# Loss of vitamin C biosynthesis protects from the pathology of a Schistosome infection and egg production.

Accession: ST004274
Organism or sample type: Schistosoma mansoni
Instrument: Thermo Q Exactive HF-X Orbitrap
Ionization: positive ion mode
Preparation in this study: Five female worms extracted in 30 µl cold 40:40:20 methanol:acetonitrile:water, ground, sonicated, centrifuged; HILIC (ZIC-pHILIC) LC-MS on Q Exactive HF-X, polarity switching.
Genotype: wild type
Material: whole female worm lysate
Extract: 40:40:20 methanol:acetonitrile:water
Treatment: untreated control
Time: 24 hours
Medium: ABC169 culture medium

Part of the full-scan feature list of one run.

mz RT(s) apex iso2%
254.018 478 1.2e6 -
198.052 478 5.6e5 -
431.117 478 4.7e5 -
260.026 478 3.3e5 -
472.163 478 3.1e5 -
415.141 478 2.7e5 -
496.213 478 2.7e5 -
175.107 478 2.6e5 -
453.099 478 2.1e5 -
475.279 478 2.1e5 -
950.485 478 1.7e5 -
276.000 478 1.6e5 -
450.181 478 1.6e5 -
158.081 478 1.5e5 -
600.295 478 1.5e5 -
383.076 478 1.4e5 -
311.122 478 9.1e4 -
98.984 480 5.8e5 -
106.052 480 3.9e5 -
393.160 480 2.2e5 -
402.143 480 1.6e5 -
447.116 480 1.5e5 -
399.127 480 1.4e5 -
105.042 480 1.2e5 -
184.068 481 8.8e5 -
106.070 481 3.7e5 -
194.117 481 2.8e5 -
182.081 481 2.2e5 -
994.839 481 2.1e5 -
338.613 481 1.8e5 -
216.086 481 1.5e5 -
113.107 481 1.1e5 -
272.171 482 9.2e5 -
222.029 482 5.6e5 -
950.818 482 5.5e5 -
950.595 482 4.2e5 -
198.084 482 3.2e5 -
263.049 482 2.2e5 -
110.060 482 1.8e5 -
277.061 482 1.5e5 -
136.075 482 1.3e5 -
125.107 482 1.3e5 -
349.117 482 1.0e5 -
252.107 482 1.0e5 -
184.026 483 8.9e5 -
214.058 483 2.4e5 -
262.200 483 2.0e5 -
263.053 483 1.6e5 -
560.159 483 1.2e5 -
206.055 484 1.4e6 -
367.138 484 1.1e6 -
314.074 484 1.0e6 -
113.071 484 4.5e5 -
548.170 484 2.5e5 -
264.047 484 2.0e5 -
373.171 484 1.6e5 -
86.096 485 1.9e6 -
136.061 485 1.8e6 -
298.100 485 1.5e6 -
370.051 485 1.2e6 -
950.928 485 5.3e5 -
241.079 485 3.4e5 -
395.160 485 2.8e5 -
340.027 485 2.8e5 -
387.197 485 2.6e5 -
347.093 485 2.0e5 -
349.066 485 1.9e5 -
124.039 485 1.4e5 -
213.094 485 1.2e5 -
426.046 486 1.1e6 -
559.156 486 7.9e5 -
125.000 486 7.3e5 -
202.070 486 5.7e5 -
531.135 486 5.6e5 -
201.086 486 4.8e5 -
259.092 486 3.9e5 -
309.128 486 3.4e5 -
156.065 486 3.1e5 -
994.950 486 2.9e5 -
163.061 486 2.0e5 -
140.010 486 2.0e5 -
458.346 486 1.7e5 -
87.016 486 1.6e5 -
300.471 486 1.5e5 -
637.134 486 1.5e5 -
145.049 486 1.4e5 -
782.566 486 1.4e5 -
591.101 486 1.2e5 -
246.156 488 1.2e6 -
951.041 488 4.9e5 -
386.025 488 4.8e5 -
204.994 488 2.5e5 -
97.076 488 1.8e5 -
116.073 488 1.5e5 -
213.086 488 1.5e5 -
118.062 488 1.3e5 -
208.990 488 1.1e5 -
307.990 489 3.3e5 -
175.071 489 2.6e5 -
428.178 489 1.8e5 -
206.991 489 1.6e5 -
464.143 489 1.3e5 -
712.167 489 1.2e5 -
184.052 489 1.0e5 -
85.028 490 1.1e6 -
179.048 490 8.6e5 -
950.710 490 7.3e5 -
472.250 490 4.4e5 -
425.042 490 4.3e5 -
994.616 490 4.1e5 -
406.126 490 3.7e5 -
100.021 490 3.4e5 -
347.084 490 3.3e5 -
810.131 490 2.7e5 -
74.097 490 2.1e5 -
456.199 490 1.8e5 -
90.039 490 1.3e5 -
287.207 490 1.2e5 -
248.160 491 1.6e6 -
244.165 491 8.8e5 -
331.110 491 4.8e5 -
77.021 491 2.3e5 -
420.162 491 2.3e5 -
513.137 491 2.3e5 -
359.191 491 1.9e5 -
244.128 491 1.6e5 -
385.152 491 1.3e5 -
233.058 492 5.2e5 -
412.111 492 3.4e5 -
707.220 492 3.3e5 -
335.063 492 3.3e5 -
195.087 492 3.3e5 -
329.192 492 3.1e5 -
162.021 492 2.8e5 -
368.028 492 2.7e5 -
519.177 492 2.6e5 -
504.178 492 2.5e5 -
473.233 492 2.1e5 -
951.378 492 2.1e5 -
309.087 492 1.7e5 -
89.079 492 1.6e5 -
107.060 492 1.5e5 -
994.393 492 1.4e5 -
250.111 492 1.4e5 -
482.196 492 1.3e5 -
447.115 492 1.1e5 -
306.129 493 9.7e5 -
171.076 493 9.0e5 -
225.382 493 3.7e5 -
131.034 493 3.6e5 -
291.063 493 3.0e5 -
423.164 493 2.9e5 -
328.110 493 2.8e5 -
308.193 493 2.8e5 -
374.036 493 2.2e5 -
246.206 493 2.1e5 -
311.089 493 2.1e5 -
307.993 493 1.9e5 -
245.058 493 1.8e5 -
576.191 493 1.7e5 -
76.021 493 1.5e5 -
118.110 493 1.4e5 -
994.285 493 1.4e5 -
172.152 493 1.3e5 -
215.102 493 1.3e5 -
77.863 493 1.0e5 -
352.054 494 5.0e5 -
149.057 494 4.2e5 -
490.176 494 3.3e5 -
715.205 494 3.0e5 -
227.102 494 2.6e5 -
103.058 494 2.6e5 -
1002.397 494 2.3e5 -
257.053 494 1.8e5 -
252.048 494 1.8e5 -
344.084 494 1.5e5 -
342.139 494 1.5e5 -
213.159 494 1.5e5 -
332.144 494 1.5e5 -
146.585 494 1.3e5 -
213.094 494 1.1e5 -
249.107 496 1.2e6 -
146.980 496 4.7e5 -
331.095 496 3.8e5 -
301.186 496 3.7e5 -
247.166 496 3.7e5 -
994.506 496 3.2e5 -
258.144 496 2.9e5 -
274.102 496 1.8e5 -
895.258 496 1.7e5 -
345.104 496 1.4e5 -
89.071 496 1.3e5 -
148.095 497 7.5e5 -
192.024 497 4.3e5 -
127.086 497 1.4e5 -
199.180 498 1.8e5 -
130.159 498 9.5e4 -
303.176 500 6.2e5 -
286.150 500 1.5e5 -
164.073 500 1.3e5 -
